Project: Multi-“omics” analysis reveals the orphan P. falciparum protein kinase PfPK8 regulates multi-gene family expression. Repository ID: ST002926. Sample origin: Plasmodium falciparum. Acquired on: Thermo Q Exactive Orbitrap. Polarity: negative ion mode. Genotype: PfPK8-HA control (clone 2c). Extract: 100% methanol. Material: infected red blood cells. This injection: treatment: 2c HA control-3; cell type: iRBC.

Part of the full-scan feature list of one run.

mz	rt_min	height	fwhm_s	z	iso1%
112.994	18.56	1.8e5	4	-	-
90.971	18.56	9.6e4	39	-	-
579.027	18.56	9.0e4	12	1	17
158.935	18.65	1.0e5	277	-	-
98.967	18.65	5.2e4	4	-	-
112.978	18.68	1.7e5	10	-	-
98.967	18.70	6.2e4	11	-	-
226.164	18.75	9.0e4	326	-	-
373.208	18.80	5.6e4	12	1	29
112.994	18.82	2.0e5	9	-	-
112.978	18.89	1.6e5	10	-	-
90.971	18.91	1.1e5	20	-	-
136.962	18.91	7.8e4	213	-	-
640.379	18.92	1.0e5	28	1	45
98.967	18.97	6.3e4	6	-	-
112.994	19.01	1.8e5	9	-	-
90.971	19.01	9.6e4	11	-	-
158.944	19.03	1.0e5	218	-	-
112.977	19.06	2.1e5	4	-	-
112.996	19.06	1.2e5	4	-	-
88.988	19.06	6.6e4	6	-	-
166.054	19.09	2.9e5	336	-	-
112.976	19.11	1.1e5	11	-	-
224.916	19.13	5.2e4	71	-	-
98.967	19.15	5.5e4	7	-	-
88.988	19.18	6.1e4	104	-	-
98.967	19.19	6.6e4	6	-	-
140.978	19.19	6.5e4	278	-	-
112.994	19.25	1.7e5	11	-	-
112.978	19.31	1.8e5	6	-	-
112.995	19.31	1.1e5	4	-	-
294.179	19.33	5.2e4	332	-	-
98.967	19.45	5.5e4	8	-	-
741.500	19.46	8.4e4	182	-	-
320.062	19.50	1.6e5	12	1	14
90.971	19.51	1.1e5	26	-	-
242.140	19.53	5.3e4	307	-	-
144.067	19.55	1.2e5	543	-	-
241.156	19.56	1.5e5	193	-	-
515.329	19.58	1.5e5	147	-	-
112.994	19.61	1.8e5	4	-	-
112.974	19.61	1.3e5	4	-	-
98.967	19.61	5.5e4	8	-	-
181.072	19.63	2.8e5	240	1	8
213.161	19.63	1.1e5	279	1	16
487.306	19.65	3.1e5	132	-	-
370.234	19.65	9.2e4	179	1	19
229.155	19.65	5.3e4	155	-	-
90.971	19.66	1.2e5	18	-	-
369.251	19.66	8.2e4	162	-	-
169.098	19.66	7.3e4	216	-	-
237.124	19.68	6.4e4	309	-	-
193.072	19.68	5.7e4	352	-	-
679.503	19.68	5.7e4	190	-	-
489.304	19.72	1.2e5	118	-	-
386.238	19.72	9.8e4	250	-	-
100.985	19.73	3.0e5	137	-	-
399.250	19.73	1.1e5	181	-	-
164.035	19.75	1.9e5	256	-	-
89.024	19.75	1.7e5	72	-	-
112.979	19.75	1.5e5	11	-	-
116.960	19.75	1.4e5	359	-	-
98.967	19.77	6.4e4	12	-	-
143.083	19.78	1.6e5	224	1	8
713.474	19.83	9.7e4	153	-	-
488.309	19.83	9.4e4	114	-	-
112.977	19.87	2.1e5	10	-	-
112.997	19.87	9.3e4	8	-	-
98.967	19.88	5.7e4	6	-	-
281.108	19.97	3.0e5	40	-	-
109.004	19.97	2.3e5	43	-	-
103.015	19.97	6.8e4	614	-	-
112.993	19.99	1.7e5	18	-	-
740.498	20.00	2.5e5	201	-	-
263.097	20.02	1.9e5	36	1	16
112.994	20.04	1.4e5	4	-	-
303.090	20.04	6.6e4	32	1	13
100.985	20.05	3.1e5	158	-	-
204.913	20.05	6.5e4	257	-	-
98.967	20.05	6.5e4	9	-	-
699.476	20.10	5.2e4	70	-	-
98.967	20.17	5.6e4	21	-	-
112.977	20.19	1.9e5	12	-	-
112.993	20.24	1.3e5	8	-	-
160.949	20.29	7.9e4	302	-	-
112.977	20.31	2.0e5	7	-	-
90.971	20.31	1.3e5	30	-	-
473.312	20.31	5.4e4	173	-	-
184.968	20.32	7.7e4	264	-	-
188.939	20.39	7.4e4	184	-	-
122.968	20.54	1.1e5	269	-	-
112.977	20.56	1.9e5	7	-	-
196.976	20.64	6.9e4	13	-	-
112.994	20.74	1.8e5	15	-	-
112.997	20.86	6.3e4	9	-	-
98.967	20.93	5.6e4	9	-	-
89.024	21.04	1.6e5	5	-	-
112.977	21.11	1.7e5	19	-	-
112.996	21.11	7.2e4	7	-	-
90.971	21.13	1.5e5	56	-	-
239.101	21.13	8.0e4	31	-	-
417.235	21.14	6.0e4	13	-	-
405.125	21.19	6.7e4	33	-	-
201.136	21.23	1.2e5	13	1	9
238.891	21.25	2.7e5	12	-	-
89.024	21.25	1.8e5	32	-	-
260.873	21.25	5.2e4	9	-	-
112.977	21.30	1.6e5	11	-	-
112.997	21.30	8.1e4	4	-	-
112.994	21.35	1.8e5	7	-	-
98.967	21.39	5.9e4	7	-	-
249.146	21.47	3.1e5	12	1	13
187.145	21.47	1.0e5	11	1	11
128.072	21.49	1.0e5	13	-	-
96.960	21.52	5.2e5	19	-	-
112.979	21.54	1.3e5	10	-	-
90.971	21.57	1.6e5	22	-	-
96.960	21.61	4.3e5	7	-	-
176.933	21.63	6.7e4	124	-	-
112.977	21.66	1.6e5	11	-	-
112.994	21.66	1.2e5	4	-	-
112.998	21.73	5.2e4	12	-	-
89.024	21.77	1.8e5	14	-	-
112.993	21.79	1.8e5	18	-	-
222.915	21.79	6.4e4	162	-	-
152.927	21.80	7.7e4	290	-	-
96.960	21.97	3.5e5	10	-	-
205.051	21.98	5.1e4	12	-	-
131.083	22.00	1.9e5	14	1	7
189.073	22.00	1.2e5	13	1	17
229.065	22.00	5.0e4	12	1	20
96.969	22.02	4.7e5	13	-	-
112.976	22.03	1.8e5	8	-	-
90.971	22.03	1.7e5	20	-	-
112.997	22.03	9.7e4	5	-	-
96.960	22.05	3.1e5	7	-	-
96.969	22.11	4.7e5	8	-	-
112.978	22.12	1.2e5	28	-	-
112.979	22.16	1.1e5	6	-	-
132.984	22.18	7.2e4	89	-	-
140.966	22.19	1.6e5	219	-	-
176.942	22.19	8.4e4	164	-	-
136.949	22.21	1.1e5	288	-	-
89.024	22.23	1.9e5	6	-	-
112.994	22.23	1.7e5	18	-	-
96.960	22.30	3.0e5	8	-	-
89.024	22.33	1.9e5	6	-	-
156.944	22.33	1.6e5	160	-	-
112.994	22.33	1.3e5	12	-	-
180.958	22.33	9.0e4	143	-	-
148.962	22.39	7.4e4	102	-	-
90.971	22.42	1.7e5	17	-	-
96.969	22.46	4.6e5	18	-	-
89.024	22.46	2.1e5	8	-	-
98.967	22.53	5.6e4	12	-	-
112.997	22.55	8.8e4	6	-	-
112.994	22.60	2.0e5	15	-	-
112.979	22.60	1.6e5	8	-	-
96.960	22.63	3.2e5	23	-	-
91.022	22.63	6.2e4	193	-	-
514.326	22.65	2.9e5	27	1	28
229.080	22.65	1.8e5	15	1	7
112.977	22.65	1.8e5	10	-	-
740.496	22.65	1.8e5	21	1	34
112.996	22.65	1.1e5	4	-	-
370.234	22.65	1.0e5	22	-	-
245.055	22.65	6.2e4	15	-	-
489.303	22.65	5.5e4	26	-	-
185.091	22.67	4.4e5	15	1	7
265.046	22.67	1.1e5	21	-	-
413.133	22.67	7.2e4	14	1	16
353.178	22.67	6.6e4	11	1	27
433.141	22.67	6.1e4	12	-	-
515.248	22.67	5.5e4	10	-	-
331.184	22.68	4.1e5	14	1	25
313.186	22.68	2.7e5	11	1	14
347.161	22.68	1.4e5	12	1	18
459.279	22.68	1.1e5	10	1	34
411.148	22.68	1.1e5	13	1	28
329.160	22.68	5.5e4	11	-	-
181.060	22.68	5.4e4	15	-	-
257.151	22.70	1.3e5	21	1	14
427.125	22.70	6.9e4	14	-	-
387.152	22.70	6.1e4	14	1	26
251.063	22.70	5.8e4	19	-	-
499.271	22.70	5.7e4	11	1	33
371.177	22.72	1.3e5	16	-	-
713.474	22.72	1.0e5	21	-	-
145.112	22.72	7.3e4	8	-	-
145.088	22.72	7.2e4	8	-	-
96.969	22.73	4.7e5	18	-	-
265.057	22.73	2.3e5	17	1	9
219.066	22.73	2.3e5	19	1	6
327.177	22.73	7.3e4	15	1	21
203.089	22.77	3.9e5	23	1	19
89.024	22.77	2.2e5	14	-	-
243.082	22.79	1.1e5	24	1	22
98.967	22.79	5.3e4	13	-	-
285.037	22.80	5.2e4	27	-	-
96.969	22.82	4.7e5	13	-	-
112.992	22.84	1.1e5	8	-	-
112.994	22.91	1.9e5	24	-	-
112.979	22.96	1.1e5	10	-	-
100.985	22.98	2.1e5	61	-	-
89.024	22.98	2.1e5	20	-	-
90.971	22.98	1.6e5	31	-	-
156.944	22.98	1.2e5	43	-	-
112.999	22.98	6.4e4	35	-	-
96.960	23.04	2.4e5	7	-	-
180.958	23.04	7.2e4	40	1	18
96.969	23.11	4.2e5	23	-	-
176.942	23.11	6.4e4	39	-	-
136.940	23.22	6.2e4	43	-	-
136.949	23.27	9.1e4	41	-	-
98.967	23.27	5.2e4	35	-	-
90.971	23.29	1.6e5	27	-	-
140.966	23.29	1.5e5	45	1	16
148.962	23.29	7.2e4	41	-	-
222.915	23.29	6.1e4	38	-	-
132.984	23.29	6.0e4	41	-	-
152.927	23.31	5.4e4	43	-	-
96.960	23.34	2.6e5	55	-	-
89.024	23.36	2.1e5	7	-	-
112.994	23.40	2.1e5	17	-	-
112.996	23.45	1.1e5	11	-	-
98.967	23.50	5.2e4	10	-	-
89.024	23.54	2.2e5	7	-	-
91.022	23.56	5.8e4	13	-	-
211.060	23.59	9.2e4	28	-	-
235.079	23.59	8.5e4	34	-	-
293.064	23.59	6.6e4	29	-	-
89.024	23.61	1.9e5	7	-	-
173.120	23.63	1.8e5	15	-	-
173.117	23.64	1.4e5	12	-	-
445.191	23.64	1.2e5	20	1	16
173.085	23.64	1.1e5	9	-	-
174.101	23.66	1.3e5	20	-	-
385.166	23.66	1.0e5	20	-	-
391.180	23.66	5.1e4	23	-	-
369.200	23.68	4.6e5	17	1	13
521.327	23.68	4.6e5	13	1	23
543.303	23.68	1.5e5	14	1	30
271.083	23.68	1.3e5	26	-	-
717.417	23.68	7.1e4	13	1	36
641.280	23.68	5.6e4	16	1	36
581.258	23.68	5.1e4	14	-	-
695.439	23.69	1.7e5	11	1	29
619.301	23.69	1.0e5	14	1	24
156.078	23.69	9.4e4	21	-	-
565.286	23.69	7.4e4	15	1	29
583.328	23.69	5.3e4	13	-	-
178.060	23.71	8.6e4	26	-	-
251.094	23.71	5.9e4	24	-	-
91.022	23.71	5.7e4	17	-	-
173.125	23.73	9.8e4	9	-	-
467.169	23.73	6.0e4	20	-	-
559.275	23.73	5.6e4	14	-	-
229.062	23.74	1.8e5	26	-	-
173.092	23.74	1.3e5	7	-	-
112.979	23.74	1.2e5	7	-	-
257.087	23.74	7.6e4	26	-	-
213.085	23.76	3.0e5	27	1	17
112.993	23.81	1.7e5	8	-	-
112.977	23.83	2.1e5	18	-	-
90.971	23.85	1.3e5	11	-	-
253.077	23.85	9.6e4	34	-	-
89.024	23.92	2.1e5	9	-	-
112.994	23.96	2.1e5	7	-	-
112.975	23.96	1.3e5	4	-	-
89.024	24.01	2.1e5	5	-	-
112.974	24.01	9.8e4	6	-	-
112.976	24.06	1.5e5	7	-	-
90.971	24.06	1.5e5	11	-	-
96.969	24.08	3.4e5	21	-	-
90.971	24.10	1.5e5	4	-	-
96.960	24.12	2.1e5	30	-	-
89.024	24.21	2.2e5	13	-	-
176.942	24.25	5.1e4	114	1	21
118.942	24.27	7.4e4	122	-	-
112.979	24.28	1.2e5	19	-	-
112.977	24.32	1.8e5	15	-	-
136.940	24.36	5.2e4	108	1	19
96.969	24.38	3.1e5	7	-	-
136.949	24.39	6.5e4	107	-	-
90.971	24.41	1.7e5	24	-	-
132.984	24.41	6.0e4	109	-	-
96.969	24.43	3.1e5	46	-	-
112.993	24.45	1.8e5	16	-	-
112.976	24.50	1.7e5	8	-	-
112.979	24.56	1.2e5	7	-	-
90.971	24.62	1.7e5	23	-	-
112.977	24.64	1.8e5	17	-	-
96.960	24.64	1.8e5	11	-	-
112.997	24.75	9.4e4	12	-	-
96.960	24.86	1.7e5	16	-	-
89.024	24.88	2.2e5	12	-	-
148.962	24.88	7.5e4	113	-	-
94.993	25.05	1.1e5	117	-	-
112.977	25.07	1.8e5	14	-	-
96.960	25.09	1.9e5	49	-	-
120.972	25.09	5.7e4	126	-	-
112.994	25.14	1.6e5	30	-	-
237.124	25.18	5.8e4	167	-	-
96.969	25.22	2.8e5	19	-	-
90.971	25.24	1.8e5	30	-	-
112.977	25.30	1.6e5	14	-	-
89.024	25.42	2.1e5	16	-	-
100.985	25.46	2.1e5	120	-	-
90.971	25.48	1.6e5	30	-	-
91.022	25.48	5.9e4	101	-	-
112.994	25.50	2.0e5	20	-	-
112.993	25.69	2.0e5	8	-	-
156.944	25.77	1.5e5	117	-	-
112.997	25.77	7.0e4	32	-	-
180.958	25.80	1.6e5	19	1	15
222.915	25.80	1.3e5	20	-	-
112.975	25.80	1.2e5	17	-	-
158.934	25.80	5.6e4	18	-	-
246.930	25.82	1.5e5	10	1	13
204.913	25.82	6.1e4	22	-	-
262.907	25.82	5.5e4	17	-	-
328.879	25.84	7.6e4	11	-	-
250.921	25.86	1.1e5	9	2	16
394.850	25.86	7.0e4	9	-	-
352.894	25.86	6.8e4	10	-	-
418.867	25.86	5.5e4	8	-	-
112.994	25.88	2.2e5	16	-	-
336.888	25.88	1.1e5	8	2	24
344.877	25.88	9.5e4	6	-	-
291.895	25.88	8.6e4	6	-	-
311.892	25.88	7.3e4	8	-	-
239.930	25.88	5.9e4	11	-	-
436.838	25.88	5.8e4	9	-	-
303.902	25.89	1.4e5	8	2	22
356.885	25.89	1.2e5	11	1	27
409.867	25.89	1.0e5	6	1	25
442.853	25.89	9.3e4	5	2	32
462.847	25.89	7.6e4	9	-	-
397.859	25.89	7.1e4	9	-	-
417.856	25.89	6.9e4	9	-	-
364.873	25.89	6.6e4	8	-	-
450.842	25.89	5.6e4	6	-	-
385.865	25.89	5.4e4	8	-	-
548.818	25.91	8.4e4	5	-	-
101.024	25.91	8.3e4	320	-	-
515.829	25.91	7.7e4	5	2	35
568.810	25.91	5.6e4	4	-	-
88.040	25.93	6.0e4	209	-	-
556.806	25.93	5.4e4	5	-	-
98.967	25.93	5.3e4	19	-	-
724.770	25.97	5.6e4	6	-	-
560.818	25.97	5.0e4	5	-	-
89.024	25.98	2.6e5	32	-	-
939.707	25.98	8.6e4	5	-	-
855.722	25.98	7.1e4	11	-	-
112.977	26.00	2.4e5	15	-	-
171.103	26.00	1.1e5	625	-	-
817.396	26.00	6.7e4	4	-	-
769.770	26.00	6.1e4	4	-	-
739.260	26.01	8.4e4	5	-	-
860.047	26.03	1.4e5	7	-	-
979.342	26.03	1.1e5	7	-	-
919.702	26.03	1.0e5	5	-	-
1003.671	26.03	9.5e4	4	-	-
789.733	26.03	6.3e4	8	-	-
91.638	26.03	5.4e4	9	-	-
683.773	26.05	1.0e5	7	-	-
141.981	26.10	1.2e5	19	-	-
142.982	26.10	5.6e4	6	-	-
188.962	26.13	5.0e5	19	-	-
122.975	26.13	4.5e5	11	-	-
145.979	26.13	3.9e5	20	-	-
122.980	26.13	3.9e5	15	-	-
144.963	26.13	2.9e5	11	-	-
206.929	26.13	2.9e5	12	-	-
162.945	26.13	2.9e5	6	-	-
184.950	26.13	2.4e5	8	-	-
166.969	26.13	2.1e5	6	-	-
140.966	26.13	2.1e5	5	-	-
145.984	26.13	1.9e5	17	-	-
758.760	26.13	1.8e5	6	-	-
258.942	26.13	1.7e5	17	-	-
166.976	26.13	1.7e5	12	-	-
144.985	26.13	1.5e5	9	-	-
866.718	26.14	2.7e5	4	-	-
738.113	26.14	2.0e5	7	-	-
485.853	26.14	1.9e5	17	-	-
250.920	26.14	1.8e5	6	-	-
560.817	26.14	1.6e5	15	-	-
747.789	26.16	3.2e5	8	-	-
944.018	26.16	2.6e5	6	-	-
208.954	26.16	2.2e5	17	-	-
838.058	26.16	2.2e5	6	-	-
966.012	26.16	1.1e5	7	-	-
296.906	26.18	4.5e5	18	-	-
168.962	26.18	2.7e5	16	-	-
833.742	26.18	2.1e5	11	-	-
655.289	26.18	2.0e5	10	-	-
202.952	26.18	1.2e5	17	-	-
739.761	26.18	1.0e5	6	-	-
